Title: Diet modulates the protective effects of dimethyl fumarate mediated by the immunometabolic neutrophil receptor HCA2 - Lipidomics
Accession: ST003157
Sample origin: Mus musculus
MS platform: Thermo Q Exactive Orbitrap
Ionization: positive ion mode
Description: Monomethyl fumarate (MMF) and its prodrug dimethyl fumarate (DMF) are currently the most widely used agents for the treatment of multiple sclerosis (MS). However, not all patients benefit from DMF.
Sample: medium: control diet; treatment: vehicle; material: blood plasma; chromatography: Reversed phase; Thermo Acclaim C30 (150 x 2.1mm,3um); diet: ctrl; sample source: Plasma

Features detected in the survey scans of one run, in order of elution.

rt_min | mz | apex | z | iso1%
20.81 | 1860.6028 | 3.8e6 | - | -
20.85 | 895.7167 | 3.7e6 | - | -
20.90 | 1771.5696 | 1.2e7 | 1 | 126
20.90 | 1002.8464 | 1.2e7 | 1 | 62
20.90 | 1721.5436 | 9.9e6 | - | -
20.90 | 1835.5939 | 8.2e6 | 1 | 129
20.90 | 1841.5564 | 6.5e6 | - | -
20.94 | 537.4875 | 7.6e6 | - | -
20.94 | 964.8327 | 7.6e6 | 1 | 55
20.94 | 615.5347 | 7.3e6 | - | -
20.99 | 702.6170 | 3.5e6 | - | -
20.99 | 967.8490 | 3.3e6 | - | -
21.03 | 1578.3403 | 1.1e7 | 1 | 94
21.03 | 1812.6022 | 8.1e6 | - | -
21.03 | 1748.5672 | 5.5e6 | 1 | 48
21.03 | 1838.6161 | 2.4e6 | - | -
21.08 | 944.8410 | 4.5e6 | - | -
21.08 | 903.9402 | 3.8e6 | - | -
21.08 | 897.7321 | 2.5e6 | - | -
21.08 | 923.7452 | 2.3e6 | - | -
21.12 | 1361.1867 | 7.0e6 | - | -
21.12 | 829.7268 | 6.0e6 | - | -
21.12 | 911.8044 | 4.7e6 | - | -
21.12 | 655.5633 | 1.4e6 | - | -
21.16 | 1549.3845 | 1.3e7 | 1 | 126
21.16 | 1523.3703 | 8.1e6 | 1 | 95
21.16 | 1581.3557 | 5.7e6 | - | -
21.16 | 1079.9460 | 4.9e6 | 1 | 63
21.25 | 287.2729 | 1.0e7 | - | -
21.25 | 1347.1802 | 9.2e6 | - | -
21.25 | 565.5184 | 7.1e6 | - | -
21.25 | 259.2417 | 6.4e6 | - | -
21.25 | 869.7586 | 6.3e6 | 1 | 74
21.25 | 617.5499 | 5.6e6 | 1 | 56
21.25 | 1007.8846 | 4.8e6 | - | -
21.25 | 305.2469 | 2.7e6 | - | -
21.25 | 285.2571 | 2.7e6 | - | -
21.30 | 2040.7378 | 1.1e7 | 1 | 171
21.30 | 742.6489 | 9.3e6 | - | -
21.30 | 921.7887 | 8.7e6 | 1 | 92
21.30 | 1351.2045 | 8.3e6 | 1 | 111
21.30 | 860.8076 | 4.8e6 | - | -
21.30 | 1325.1926 | 4.1e6 | - | -
21.30 | 960.8040 | 3.5e6 | - | -
21.30 | 843.7430 | 2.9e6 | - | -
21.30 | 593.5502 | 2.9e6 | - | -
21.30 | 678.6206 | 2.7e6 | - | -
21.30 | 619.5652 | 1.5e6 | - | -
21.35 | 721.5888 | 1.1e7 | 1 | 61
21.35 | 968.8638 | 7.5e6 | 1 | 65
21.35 | 589.5552 | 4.4e6 | - | -
21.35 | 1006.8783 | 4.0e6 | - | -
21.35 | 947.8021 | 3.2e6 | 1 | 61
21.35 | 879.7400 | 3.2e6 | - | -
21.35 | 1178.0103 | 1.6e6 | - | -
21.35 | 865.7644 | 1.4e6 | - | -
21.39 | 1556.3568 | 8.6e6 | - | -
21.39 | 961.8188 | 8.6e6 | - | -
21.39 | 886.8226 | 8.2e6 | - | -
21.39 | 1554.4185 | 2.3e6 | - | -
21.39 | 913.8348 | 1.9e6 | - | -
21.44 | 607.5657 | 9.4e6 | 1 | 39
21.44 | 1344.1575 | 5.6e6 | - | -
21.49 | 287.2730 | 1.1e7 | - | -
21.49 | 313.2885 | 5.4e6 | - | -
21.49 | 327.3038 | 3.1e6 | - | -
21.49 | 1988.7887 | 2.6e6 | - | -
21.49 | 1179.0240 | 1.8e6 | 1 | 102
21.49 | 261.2572 | 1.7e6 | - | -
21.49 | 912.8390 | 1.7e6 | - | -
21.49 | 301.2884 | 1.6e6 | - | -
21.49 | 271.2416 | 1.4e6 | - | -
21.53 | 2613.3772 | 1.2e7 | 1 | 100
21.53 | 369.3756 | 1.1e7 | - | -
21.53 | 1316.3727 | 1.0e7 | - | -
21.53 | 1989.7981 | 9.6e6 | 1 | 145
21.53 | 273.2573 | 6.8e6 | - | -
21.53 | 259.2418 | 6.8e6 | - | -
21.53 | 257.2260 | 6.1e6 | 1 | 27
21.53 | 666.5717 | 6.1e6 | - | -
21.53 | 328.7967 | 5.9e6 | - | -
21.53 | 329.0473 | 5.2e6 | - | -
21.53 | 666.5435 | 4.8e6 | - | -
21.53 | 1153.0070 | 4.3e6 | 1 | 86
21.53 | 299.2732 | 3.3e6 | - | -
21.53 | 2617.3355 | 2.8e6 | 1 | 208
21.53 | 2017.8183 | 2.0e6 | - | -
21.58 | 698.5921 | 1.0e7 | - | -
21.58 | 674.5818 | 3.5e6 | - | -
21.58 | 563.5398 | 3.1e6 | - | -
21.58 | 1994.7491 | 2.3e6 | 1 | 147
21.58 | 1126.9985 | 1.5e6 | 1 | 87
21.58 | 1373.2012 | 1.4e6 | - | -
21.62 | 888.8384 | 1.2e7 | 1 | 64
21.62 | 565.5553 | 1.2e7 | 1 | 41
21.62 | 1977.8015 | 1.1e7 | 1 | 142
21.62 | 589.5553 | 1.0e7 | 1 | 45
21.62 | 1984.7630 | 9.0e6 | - | -
21.62 | 1356.2363 | 8.9e6 | - | -
21.62 | 1982.7494 | 8.0e6 | - | -
